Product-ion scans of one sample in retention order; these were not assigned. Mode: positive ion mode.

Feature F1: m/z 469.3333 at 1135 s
```
    83.049[100]
    95.118[5]
    121.103[8]
    135.116[5]
    141.090[9]
    145.065[5]
    147.115[8]
    165.089[6]
    181.120[5]
    189.164[14]
    203.179[5]
    207.175[5]
    231.142[5]
    245.144[6]
    335.232[10]
    351.263[5]
    353.248[35]
    354.241[7]
    371.257[34]
    372.261[10]
    451.316[15]
    452.319[7]
```

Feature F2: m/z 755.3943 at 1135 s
```
    83.050[100]
    151.076[15]
    181.120[15]
    184.071[8]
    247.135[15]
    313.272[38]
    313.359[5]
    314.277[7]
    327.155[5]
    337.272[20]
    365.171[8]
    391.185[9]
    393.167[8]
    395.180[13]
    409.203[11]
    463.244[10]
    464.243[10]
    473.221[7]
    475.241[6]
    491.244[65]
    492.243[18]
    575.523[14]
```

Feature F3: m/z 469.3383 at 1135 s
```
    83.049[100]
    84.051[11]
    89.060[8]
    133.086[6]
    135.116[6]
    141.091[9]
    147.081[5]
    147.119[8]
    151.076[6]
    163.075[6]
    165.085[7]
    189.164[9]
    203.182[8]
    207.184[5]
    251.238[5]
    335.246[7]
    353.245[22]
    354.243[5]
    371.262[21]
    372.259[9]
    451.319[11]
    452.325[7]
```

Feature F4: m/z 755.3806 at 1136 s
```
    83.049[100]
    151.072[12]
    181.122[18]
    243.104[6]
    247.127[13]
    311.123[10]
    313.271[31]
    337.265[14]
    393.177[8]
    395.183[14]
    409.198[14]
    447.250[9]
    463.245[8]
    464.255[12]
    473.227[8]
    491.243[69]
    492.246[23]
    493.261[8]
    509.247[6]
    575.498[12]
    576.510[7]
    755.377[10]
```

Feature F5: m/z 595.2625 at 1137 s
```
    81.068[6]
    83.048[10]
    89.059[5]
    123.120[4]
    133.086[7]
    135.116[4]
    149.136[2]
    177.115[4]
    220.204[3]
    239.237[3]
    245.225[4]
    263.237[5]
    313.273[65]
    314.278[21]
    337.275[37]
    338.274[16]
    517.840[3]
    575.501[15]
    576.500[17]
    577.493[3]
    593.501[5]
    595.255[100]
```

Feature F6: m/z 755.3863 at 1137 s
```
    83.049[100]
    151.078[10]
    181.123[23]
    245.118[8]
    247.132[19]
    249.148[8]
    263.123[10]
    313.275[35]
    314.272[12]
    337.274[14]
    338.267[9]
    391.206[11]
    393.173[11]
    395.183[8]
    409.201[13]
    463.271[9]
    464.256[11]
    491.241[64]
    492.246[28]
    493.254[8]
    575.498[15]
    755.391[9]
```

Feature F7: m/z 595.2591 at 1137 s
```
    83.049[4]
    89.060[2]
    95.085[3]
    123.116[3]
    133.086[3]
    177.110[2]
    239.229[2]
    245.222[3]
    263.240[2]
    291.056[2]
    313.273[37]
    314.277[11]
    337.273[21]
    338.277[8]
    339.289[3]
    339.390[2]
    438.363[2]
    497.325[2]
    575.500[8]
    576.500[6]
    577.501[2]
    595.252[100]
```

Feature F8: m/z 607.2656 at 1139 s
```
    83.048[77]
    118.081[22]
    149.126[17]
    152.166[25]
    219.148[19]
    260.712[20]
    261.224[28]
    262.227[28]
    313.277[22]
    327.284[100]
    335.257[37]
    336.254[27]
    336.309[26]
    337.248[16]
    338.069[31]
    467.359[29]
    493.289[19]
    507.225[19]
    547.224[33]
    579.257[26]
    587.486[29]
    605.512[18]
```

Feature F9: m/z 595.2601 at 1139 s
```
    80.999[1]
    83.050[2]
    89.058[1]
    111.114[1]
    119.082[1]
    133.084[3]
    239.236[1]
    245.229[1]
    263.242[2]
    313.273[18]
    314.278[4]
    315.279[1]
    337.272[12]
    338.278[3]
    339.283[1]
    535.219[1]
    557.028[1]
    575.496[4]
    576.504[3]
    577.510[1]
    593.490[1]
    595.253[100]
```

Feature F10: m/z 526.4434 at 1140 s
```
    83.050[80]
    89.058[64]
    89.084[8]
    133.085[100]
    134.090[5]
    142.100[5]
    147.095[5]
    151.074[13]
    177.113[26]
    184.071[8]
    221.140[7]
    227.125[8]
    239.150[7]
    247.133[6]
    251.103[5]
    283.175[7]
    297.857[7]
    299.170[6]
    327.202[98]
    328.202[10]
    355.310[6]
    511.410[6]
```

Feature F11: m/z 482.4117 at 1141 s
```
    81.068[9]
    83.049[100]
    84.050[8]
    89.059[68]
    107.934[6]
    125.095[10]
    133.085[50]
    151.076[28]
    173.099[5]
    177.111[25]
    182.121[5]
    195.123[8]
    203.176[5]
    221.139[5]
    239.145[7]
    243.106[5]
    257.184[5]
    283.176[60]
    284.177[8]
    297.181[4]
    313.270[16]
    383.221[5]
```

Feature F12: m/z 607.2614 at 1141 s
```
    83.049[1]
    135.114[1]
    261.221[1]
    327.282[2]
    328.292[1]
    335.258[1]
    519.233[1]
    547.229[2]
    548.236[1]
    579.247[1]
    607.254[100]
```

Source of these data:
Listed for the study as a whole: Myoporeae, Eremophila, Bontia daphnoides, Myoporum
Acquired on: micrOTOF-Q II
Preparation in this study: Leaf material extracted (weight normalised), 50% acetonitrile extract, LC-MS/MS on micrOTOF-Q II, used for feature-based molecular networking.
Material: leaf extract
Title: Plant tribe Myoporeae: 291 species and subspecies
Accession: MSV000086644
